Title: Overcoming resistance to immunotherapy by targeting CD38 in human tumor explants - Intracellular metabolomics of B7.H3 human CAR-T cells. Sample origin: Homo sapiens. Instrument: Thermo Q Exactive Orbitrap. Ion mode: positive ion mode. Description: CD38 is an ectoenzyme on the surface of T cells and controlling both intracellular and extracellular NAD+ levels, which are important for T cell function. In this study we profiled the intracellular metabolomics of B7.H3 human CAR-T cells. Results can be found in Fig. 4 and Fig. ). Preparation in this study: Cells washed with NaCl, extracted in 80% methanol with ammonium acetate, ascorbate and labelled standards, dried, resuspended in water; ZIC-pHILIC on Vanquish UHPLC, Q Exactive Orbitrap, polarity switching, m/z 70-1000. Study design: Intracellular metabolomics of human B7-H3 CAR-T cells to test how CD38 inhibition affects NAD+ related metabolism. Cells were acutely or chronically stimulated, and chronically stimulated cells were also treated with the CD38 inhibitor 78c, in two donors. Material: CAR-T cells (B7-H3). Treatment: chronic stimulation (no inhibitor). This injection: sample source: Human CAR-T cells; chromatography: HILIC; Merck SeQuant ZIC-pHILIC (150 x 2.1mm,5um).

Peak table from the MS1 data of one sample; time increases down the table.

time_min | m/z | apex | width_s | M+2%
9.30 | 228.098 | 1.5e6 | 12 | -
9.30 | 110.027 | 1.3e6 | 13 | -
9.30 | 191.041 | 9.6e5 | 9 | -
9.30 | 212.103 | 6.5e5 | 21 | -
9.30 | 185.033 | 6.0e5 | 10 | -
9.30 | 280.092 | 4.0e5 | 10 | -
9.30 | 183.124 | 3.3e5 | 42 | -
9.30 | 183.077 | 3.2e5 | 12 | -
9.30 | 250.105 | 3.0e5 | 15 | -
9.30 | 352.086 | 2.4e5 | 10 | -
9.30 | 358.164 | 2.3e5 | 13 | -
9.32 | 151.048 | 8.0e5 | 9 | -
9.32 | 131.047 | 7.2e5 | 15 | -
9.32 | 152.032 | 4.4e5 | 10 | -
9.32 | 136.062 | 3.9e5 | 17 | -
9.32 | 315.154 | 3.3e5 | 14 | -
9.34 | 225.054 | 5.9e5 | 8 | -
9.34 | 173.092 | 3.4e5 | 16 | -
9.34 | 128.071 | 2.8e5 | 30 | -
9.34 | 112.040 | 2.7e5 | 20 | -
9.34 | 265.112 | 2.5e5 | 14 | -
9.34 | 177.124 | 2.4e5 | 9 | -
9.36 | 148.074 | 2.3e6 | 13 | -
9.36 | 147.083 | 2.1e6 | 13 | -
9.36 | 130.055 | 1.9e6 | 13 | -
9.36 | 209.077 | 9.7e5 | 12 | -
9.36 | 332.562 | 7.4e5 | 12 | -
9.36 | 130.010 | 5.9e5 | 15 | -
9.36 | 147.086 | 4.3e5 | 14 | -
9.36 | 130.058 | 4.0e5 | 13 | -
9.36 | 147.056 | 2.9e5 | 15 | -
9.36 | 126.066 | 2.6e5 | 35 | -
9.36 | 214.119 | 2.5e5 | 18 | -
9.36 | 130.033 | 2.5e5 | 9 | -
9.36 | 255.098 | 2.2e5 | 15 | -
9.38 | 147.071 | 1.9e6 | 8 | -
9.38 | 130.046 | 1.6e6 | 12 | -
9.38 | 147.085 | 8.2e5 | 14 | -
9.38 | 85.048 | 6.5e5 | 14 | -
9.38 | 147.029 | 6.4e5 | 12 | -
9.38 | 130.098 | 5.8e5 | 23 | -
9.38 | 147.126 | 4.4e5 | 13 | -
9.38 | 216.098 | 4.0e5 | 17 | -
9.38 | 190.119 | 3.9e5 | 12 | -
9.38 | 198.088 | 3.8e5 | 20 | -
9.38 | 142.098 | 3.6e5 | 18 | -
9.38 | 149.083 | 3.0e5 | 13 | -
9.38 | 157.061 | 2.6e5 | 24 | -
9.38 | 207.124 | 2.4e5 | 68 | -
9.41 | 130.090 | 5.3e5 | 10 | -
9.41 | 316.983 | 2.9e5 | 13 | -
9.41 | 147.097 | 2.2e5 | 8 | -
9.43 | 169.986 | 1.8e6 | 17 | -
9.43 | 149.024 | 1.0e6 | 458 | -
9.43 | 167.049 | 4.8e5 | 12 | -
9.43 | 232.082 | 4.0e5 | 29 | -
9.43 | 251.037 | 2.9e5 | 10 | -
9.43 | 202.119 | 2.8e5 | 23 | -
9.43 | 185.960 | 2.5e5 | 17 | -
9.43 | 212.085 | 2.4e5 | 21 | -
9.43 | 143.049 | 2.2e5 | 10 | -
9.45 | 148.004 | 1.0e6 | 14 | -
9.45 | 420.016 | 2.6e5 | 9 | -
9.47 | 345.077 | 3.6e5 | 17 | -
9.47 | 177.025 | 3.5e5 | 14 | -
9.47 | 398.034 | 2.9e5 | 8 | -
9.49 | 116.034 | 1.3e6 | 10 | -
9.49 | 268.103 | 1.2e6 | 12 | -
9.49 | 177.040 | 3.0e5 | 10 | -
9.49 | 171.017 | 2.6e5 | 8 | -
9.51 | 87.055 | 1.5e6 | 10 | -
9.51 | 298.040 | 9.7e5 | 9 | -
9.51 | 365.106 | 6.0e5 | 12 | -
9.51 | 219.996 | 5.2e5 | 14 | -
9.51 | 263.003 | 5.0e5 | 10 | -
9.51 | 383.040 | 2.9e5 | 7 | -
9.51 | 297.044 | 2.2e5 | 8 | -
9.53 | 323.095 | 1.4e6 | 15 | -
9.53 | 221.004 | 8.3e5 | 14 | -
9.53 | 302.995 | 4.7e5 | 9 | -
9.53 | 280.102 | 4.5e5 | 461 | -
9.53 | 202.083 | 4.2e5 | 12 | -
9.53 | 361.058 | 3.1e5 | 7 | -
9.53 | 259.093 | 2.6e5 | 34 | -
9.53 | 419.018 | 2.4e5 | 10 | -
9.55 | 133.106 | 1.0e6 | 57 | -
9.55 | 250.093 | 9.5e5 | 24 | -
9.55 | 346.125 | 5.0e5 | 15 | -
9.55 | 237.108 | 3.9e5 | 13 | -
9.55 | 457.159 | 3.6e5 | 14 | -
9.55 | 279.159 | 3.2e5 | 77 | -
9.57 | 87.044 | 1.3e6 | 10 | -
9.59 | 86.060 | 1.4e6 | 13 | -
9.61 | 285.070 | 1.3e6 | 13 | -
9.61 | 227.067 | 4.2e5 | 13 | -
9.61 | 367.061 | 2.7e5 | 12 | -
9.63 | 245.077 | 1.7e6 | 14 | -
9.63 | 227.114 | 1.7e6 | 13 | -
9.63 | 246.109 | 1.4e6 | 14 | -
9.63 | 203.114 | 1.3e6 | 12 | -
9.63 | 190.108 | 1.2e6 | 451 | -
9.63 | 188.056 | 5.6e5 | 17 | -
9.63 | 115.076 | 4.2e5 | 58 | -
9.63 | 342.103 | 3.6e5 | 21 | -
9.63 | 254.125 | 2.4e5 | 30 | -
9.65 | 213.048 | 8.2e5 | 15 | -
9.65 | 229.082 | 4.2e5 | 16 | -
9.65 | 229.022 | 2.3e5 | 14 | -
9.65 | 332.146 | 2.2e5 | 36 | -
9.66 | 180.087 | 1.1e6 | 29 | -
9.66 | 303.083 | 1.0e6 | 12 | -
9.66 | 339.104 | 8.6e5 | 15 | -
9.66 | 295.114 | 7.5e5 | 27 | -
9.66 | 144.066 | 6.4e5 | 19 | -
9.66 | 293.098 | 5.2e5 | 22 | -
9.66 | 325.064 | 4.3e5 | 9 | -
9.66 | 404.131 | 2.4e5 | 28 | -
9.68 | 291.083 | 3.6e5 | 22 | -
9.68 | 442.090 | 2.8e5 | 10 | -
9.68 | 467.076 | 2.6e5 | 9 | -
9.68 | 361.086 | 2.4e5 | 16 | -
9.68 | 461.068 | 2.3e5 | 13 | -
9.70 | 267.098 | 3.0e5 | 13 | -
9.72 | 118.079 | 2.2e6 | 27 | -
9.72 | 420.108 | 1.8e6 | 12 | 10
9.72 | 445.094 | 1.6e6 | 12 | -
9.72 | 139.050 | 5.0e5 | 15 | -
9.72 | 199.145 | 4.4e5 | 14 | -
9.72 | 425.106 | 4.3e5 | 12 | -
9.74 | 399.145 | 2.0e6 | 14 | -
9.74 | 424.115 | 1.6e6 | 13 | -
9.74 | 160.108 | 7.9e5 | 50 | -
9.74 | 305.098 | 3.1e5 | 31 | -
9.74 | 244.129 | 2.2e5 | 30 | -
9.76 | 315.154 | 1.1e6 | 13 | -
9.76 | 76.039 | 9.3e5 | 12 | -
9.76 | 118.061 | 7.6e5 | 11 | -
9.76 | 212.104 | 6.1e5 | 36 | -
9.76 | 79.043 | 6.0e5 | 12 | -
9.76 | 88.039 | 4.6e5 | 11 | -
9.76 | 227.103 | 4.4e5 | 45 | -
9.76 | 92.047 | 3.0e5 | 11 | -
9.76 | 218.114 | 2.7e5 | 59 | -
9.76 | 178.123 | 2.3e5 | 454 | -
9.78 | 150.076 | 5.3e5 | 12 | -
9.78 | 150.014 | 2.8e5 | 12 | -
9.80 | 175.072 | 4.5e5 | 11 | -
9.80 | 305.146 | 2.4e5 | 13 | -
9.82 | 247.140 | 5.7e5 | 10 | -
9.82 | 217.082 | 5.0e5 | 30 | -
9.82 | 384.116 | 4.8e5 | 10 | -
9.82 | 465.170 | 4.8e5 | 12 | -
9.82 | 260.027 | 2.6e5 | 12 | -
9.84 | 238.045 | 8.1e5 | 13 | -
9.84 | 252.108 | 2.9e5 | 12 | -
9.84 | 198.053 | 2.9e5 | 15 | -
9.84 | 291.119 | 2.8e5 | 14 | -
9.86 | 257.077 | 9.3e5 | 27 | -
9.88 | 128.954 | 2.9e5 | 33 | -
9.92 | 340.028 | 9.2e5 | 10 | -
9.92 | 125.000 | 6.7e5 | 12 | -
9.92 | 156.042 | 4.9e5 | 12 | -
9.92 | 185.071 | 3.9e5 | 10 | -
9.92 | 168.069 | 3.9e5 | 58 | -
9.92 | 116.071 | 3.1e5 | 19 | -
9.92 | 226.083 | 2.7e5 | 16 | -
9.92 | 351.044 | 2.7e5 | 17 | -
9.94 | 206.056 | 2.3e6 | 12 | -
9.94 | 330.073 | 1.6e6 | 12 | -
9.94 | 329.062 | 1.1e6 | 16 | -
9.94 | 333.077 | 1.0e6 | 12 | -
9.94 | 113.071 | 4.4e5 | 16 | -
9.94 | 346.047 | 2.3e5 | 12 | -
9.94 | 343.190 | 2.3e5 | 31 | -
9.96 | 256.093 | 1.5e6 | 22 | -
9.96 | 148.054 | 1.0e6 | 6 | -
9.96 | 198.085 | 4.3e5 | 13 | -
9.96 | 148.108 | 3.6e5 | 14 | -
9.96 | 284.033 | 2.2e5 | 10 | -
9.98 | 171.077 | 1.8e6 | 14 | -
9.98 | 317.083 | 2.9e5 | 7 | -
9.98 | 198.038 | 2.6e5 | 10 | -
9.98 | 207.999 | 2.3e5 | 8 | -
9.99 | 234.077 | 1.8e6 | 74 | -
9.99 | 89.055 | 1.0e6 | 12 | -
9.99 | 107.066 | 1.0e6 | 12 | -
9.99 | 131.034 | 3.9e5 | 13 | -
9.99 | 169.097 | 3.1e5 | 28 | -
9.99 | 214.007 | 3.0e5 | 14 | -
9.99 | 361.060 | 2.8e5 | 8 | -
10.01 | 192.025 | 1.6e6 | 12 | -
10.01 | 153.071 | 1.0e6 | 13 | -
10.01 | 177.091 | 3.9e5 | 13 | -
10.01 | 219.098 | 3.6e5 | 12 | -
10.01 | 170.043 | 3.4e5 | 8 | -
10.01 | 135.061 | 2.7e5 | 13 | -
10.03 | 194.085 | 7.8e5 | 97 | -
10.03 | 337.136 | 5.8e5 | 13 | -
10.03 | 482.199 | 5.0e5 | 12 | -
10.03 | 226.038 | 4.7e5 | 14 | -
10.03 | 357.123 | 4.2e5 | 14 | -
10.05 | 357.141 | 5.9e5 | 21 | -
10.07 | 504.181 | 6.7e5 | 13 | -
10.07 | 212.104 | 3.7e5 | 15 | -
10.07 | 364.124 | 2.2e5 | 36 | -
10.09 | 560.080 | 7.8e5 | 12 | -
10.09 | 178.009 | 6.3e5 | 10 | -
10.09 | 232.093 | 6.1e5 | 24 | -
10.09 | 339.130 | 3.2e5 | 15 | -
10.11 | 212.065 | 1.8e6 | 15 | -
10.11 | 190.083 | 7.8e5 | 15 | -
10.11 | 228.038 | 6.2e5 | 19 | -
10.11 | 358.125 | 3.9e5 | 60 | -
10.11 | 199.044 | 3.5e5 | 9 | -
10.11 | 183.020 | 2.8e5 | 10 | -
10.11 | 121.045 | 2.3e5 | 6 | -
10.11 | 229.130 | 2.2e5 | 41 | -
10.13 | 88.039 | 1.0e6 | 9 | -
10.13 | 220.082 | 5.9e5 | 17 | -
10.13 | 116.034 | 5.2e5 | 8 | -
10.13 | 92.047 | 5.2e5 | 9 | -
10.13 | 365.106 | 3.3e5 | 15 | -
10.13 | 74.024 | 3.2e5 | 20 | -
10.13 | 193.009 | 2.3e5 | 10 | -
10.15 | 277.151 | 8.0e5 | 12 | -
10.15 | 262.104 | 6.5e5 | 15 | -
10.15 | 250.051 | 4.3e5 | 62 | -
10.15 | 307.064 | 3.2e5 | 10 | -
10.15 | 287.159 | 2.4e5 | 13 | -
10.17 | 428.037 | 2.1e6 | 13 | -
10.17 | 244.093 | 1.0e6 | 14 | -
10.17 | 261.072 | 3.5e5 | 12 | -
10.17 | 450.020 | 3.3e5 | 12 | -
10.17 | 343.075 | 3.0e5 | 13 | -
10.17 | 238.092 | 2.3e5 | 15 | -
10.17 | 176.082 | 2.2e5 | 17 | -
10.19 | 173.021 | 1.4e6 | 9 | -
10.19 | 98.984 | 6.9e5 | 10 | -
10.19 | 195.003 | 5.5e5 | 9 | -
10.19 | 216.985 | 4.4e5 | 9 | -
10.19 | 355.146 | 2.8e5 | 9 | -
10.19 | 140.011 | 2.7e5 | 9 | -
10.19 | 214.083 | 2.7e5 | 23 | -
10.19 | 136.087 | 2.4e5 | 57 | -
10.21 | 293.098 | 8.5e5 | 14 | -
10.21 | 199.072 | 4.7e5 | 23 | -
10.23 | 236.124 | 6.0e5 | 16 | -
10.23 | 164.056 | 5.4e5 | 23 | -
10.23 | 301.053 | 3.6e5 | 15 | -
10.25 | 489.116 | 1.6e6 | 10 | -
10.25 | 146.093 | 2.7e5 | 31 | -
10.25 | 397.081 | 2.6e5 | 10 | -
10.25 | 212.106 | 2.5e5 | 19 | -
10.27 | 166.064 | 1.6e6 | 10 | -
10.27 | 166.062 | 7.1e5 | 8 | -
10.27 | 88.087 | 5.3e5 | 83 | -
10.27 | 166.127 | 4.0e5 | 7 | -
10.28 | 166.046 | 2.6e5 | 15 | -
10.28 | 226.009 | 2.5e5 | 10 | -
10.30 | 210.035 | 1.4e6 | 14 | -
10.30 | 166.077 | 1.2e6 | 22 | -
10.30 | 190.119 | 4.6e5 | 19 | -
10.30 | 370.004 | 3.6e5 | 16 | -
10.32 | 383.085 | 9.8e5 | 9 | -
10.32 | 292.027 | 8.2e5 | 16 | -
10.32 | 361.103 | 8.2e5 | 9 | -
10.32 | 339.121 | 6.3e5 | 13 | -
10.32 | 166.013 | 5.1e5 | 12 | -
10.32 | 314.009 | 3.2e5 | 19 | -
10.32 | 465.077 | 2.3e5 | 13 | -
10.34 | 270.045 | 2.3e6 | 17 | -
10.34 | 206.114 | 6.9e5 | 15 | -
10.34 | 212.044 | 4.8e5 | 9 | -
10.34 | 310.114 | 4.7e5 | 14 | -
10.34 | 137.071 | 3.7e5 | 24 | -
10.34 | 290.269 | 2.9e5 | 411 | -
10.34 | 109.076 | 2.7e5 | 20 | -
10.34 | 424.044 | 2.6e5 | 12 | -
10.36 | 244.049 | 7.9e5 | 19 | -
10.36 | 269.049 | 7.0e5 | 15 | -
10.36 | 192.068 | 6.2e5 | 16 | -
10.36 | 348.022 | 3.9e5 | 20 | -
10.36 | 377.159 | 2.5e5 | 12 | -
10.36 | 184.206 | 2.5e5 | 145 | -
10.38 | 172.108 | 2.0e6 | 17 | -
10.38 | 167.068 | 1.2e6 | 19 | -
10.38 | 114.066 | 6.8e5 | 10 | -
10.38 | 132.077 | 4.0e5 | 13 | -
10.38 | 72.044 | 3.0e5 | 23 | -
10.38 | 73.076 | 2.9e5 | 28 | -
10.38 | 136.062 | 2.5e5 | 5 | -
10.38 | 630.071 | 2.2e5 | 14 | -
10.40 | 166.064 | 2.0e6 | 17 | -
10.40 | 276.119 | 1.6e6 | 13 | -
10.40 | 166.081 | 8.9e5 | 17 | -
10.40 | 608.090 | 7.5e5 | 12 | -
10.40 | 153.066 | 4.7e5 | 22 | -
10.40 | 102.068 | 4.3e5 | 30 | -
10.40 | 292.103 | 2.4e5 | 13 | -
10.42 | 166.127 | 3.3e5 | 15 | -
10.42 | 171.149 | 3.2e5 | 459 | -
10.44 | 101.068 | 3.3e5 | 19 | -
10.44 | 179.049 | 2.8e5 | 39 | -
10.46 | 166.066 | 1.3e6 | 5 | -
10.46 | 205.082 | 5.9e5 | 12 | -
10.46 | 146.981 | 5.1e5 | 280 | -
10.46 | 245.077 | 4.7e5 | 19 | -
10.46 | 245.113 | 4.2e5 | 13 | -
10.46 | 204.087 | 3.1e5 | 16 | -
10.46 | 138.055 | 2.7e5 | 23 | -
10.48 | 83.061 | 2.3e6 | 5 | -
10.48 | 320.109 | 1.0e6 | 15 | -
10.48 | 174.998 | 5.8e5 | 25 | -
10.48 | 384.095 | 2.2e5 | 14 | -
10.50 | 90.055 | 5.7e5 | 36 | -
10.50 | 259.056 | 4.2e5 | 9 | -
10.50 | 156.988 | 4.2e5 | 24 | -
10.50 | 386.120 | 3.9e5 | 12 | -
10.50 | 144.987 | 2.9e5 | 21 | -
10.50 | 469.019 | 2.8e5 | 20 | -
10.50 | 232.082 | 2.8e5 | 28 | -
10.52 | 191.067 | 7.9e5 | 15 | -
10.54 | 144.982 | 1.1e6 | 309 | -
10.54 | 258.061 | 5.2e5 | 15 | -
10.54 | 292.114 | 4.4e5 | 22 | -
10.54 | 289.067 | 4.2e5 | 10 | -
10.54 | 173.056 | 2.4e5 | 17 | -
10.55 | 351.044 | 1.1e6 | 10 | -
10.55 | 255.009 | 1.0e6 | 21 | -
10.55 | 285.072 | 9.6e5 | 10 | -
10.55 | 329.062 | 8.7e5 | 12 | -
10.55 | 257.077 | 5.0e5 | 13 | -
10.55 | 451.008 | 3.9e5 | 19 | -
10.55 | 320.062 | 3.5e5 | 14 | -
10.55 | 360.102 | 2.7e5 | 32 | -
10.55 | 309.095 | 2.6e5 | 35 | -
10.55 | 264.072 | 2.4e5 | 12 | -
10.55 | 276.072 | 2.4e5 | 13 | -
10.55 | 358.983 | 2.2e5 | 15 | -
10.57 | 338.120 | 2.2e6 | 16 | -
10.57 | 210.061 | 1.8e6 | 13 | 24
10.57 | 192.051 | 1.3e6 | 13 | -
10.57 | 233.027 | 6.0e5 | 12 | -
10.57 | 174.040 | 4.2e5 | 14 | -
10.57 | 236.998 | 4.1e5 | 25 | -
10.59 | 83.061 | 2.2e6 | 219 | -
10.61 | 337.088 | 5.8e5 | 57 | -
10.61 | 236.077 | 4.1e5 | 26 | -
10.61 | 332.046 | 2.4e5 | 16 | -
10.63 | 428.085 | 8.9e5 | 6 | -
10.63 | 446.095 | 6.4e5 | 7 | -
10.63 | 296.098 | 5.7e5 | 24 | -
10.63 | 278.087 | 5.5e5 | 19 | -
10.63 | 235.093 | 5.0e5 | 10 | -
10.63 | 433.040 | 2.9e5 | 13 | -
10.63 | 325.065 | 2.7e5 | 12 | -
10.63 | 226.180 | 2.5e5 | 226 | -
10.63 | 218.066 | 2.3e5 | 26 | -
10.65 | 228.098 | 1.1e6 | 27 | -
10.65 | 291.083 | 6.8e5 | 13 | -
10.65 | 142.027 | 5.0e5 | 14 | -
10.65 | 294.130 | 2.4e5 | 23 | -
10.67 | 216.098 | 3.3e5 | 24 | -
10.67 | 101.075 | 2.2e5 | 37 | -
10.69 | 244.045 | 2.3e5 | 13 | -
10.69 | 164.009 | 2.2e5 | 13 | -
10.71 | 263.013 | 2.1e6 | 9 | 9
10.71 | 271.028 | 1.6e6 | 9 | -
10.71 | 251.041 | 1.4e6 | 10 | -
10.71 | 248.042 | 8.5e5 | 9 | -
10.71 | 245.039 | 4.4e5 | 12 | -
10.71 | 278.987 | 4.0e5 | 9 | -
10.71 | 287.002 | 3.7e5 | 9 | -
10.71 | 250.045 | 3.2e5 | 9 | -
10.73 | 124.087 | 1.3e6 | 246 | -
10.73 | 260.197 | 1.2e6 | 14 | -
10.75 | 127.050 | 4.8e5 | 21 | -
10.75 | 218.125 | 2.5e5 | 12 | -
10.75 | 186.160 | 2.2e5 | 65 | -
10.75 | 198.088 | 2.2e5 | 10 | -
10.77 | 201.051 | 4.7e5 | 11 | -
10.77 | 171.040 | 2.8e5 | 12 | -
10.77 | 230.134 | 2.4e5 | 12 | -
10.83 | 207.062 | 2.1e6 | 13 | -
10.83 | 361.086 | 2.9e5 | 27 | -
10.83 | 300.892 | 2.2e5 | 16 | -
10.85 | 142.948 | 6.3e5 | 25 | -
10.86 | 146.045 | 3.5e5 | 12 | -
10.86 | 335.074 | 2.4e5 | 12 | -
10.88 | 143.045 | 1.7e6 | 12 | -
10.90 | 145.061 | 4.7e5 | 12 | -
10.90 | 161.056 | 2.3e5 | 18 | -
10.92 | 364.099 | 7.4e5 | 15 | -
10.92 | 273.072 | 4.5e5 | 18 | -
10.92 | 203.053 | 4.3e5 | 12 | -
10.94 | 319.077 | 4.5e5 | 13 | -
10.94 | 627.950 | 3.0e5 | 12 | -
10.98 | 529.989 | 4.5e5 | 11 | -
10.98 | 289.067 | 4.2e5 | 11 | -
10.98 | 385.028 | 3.2e5 | 12 | -
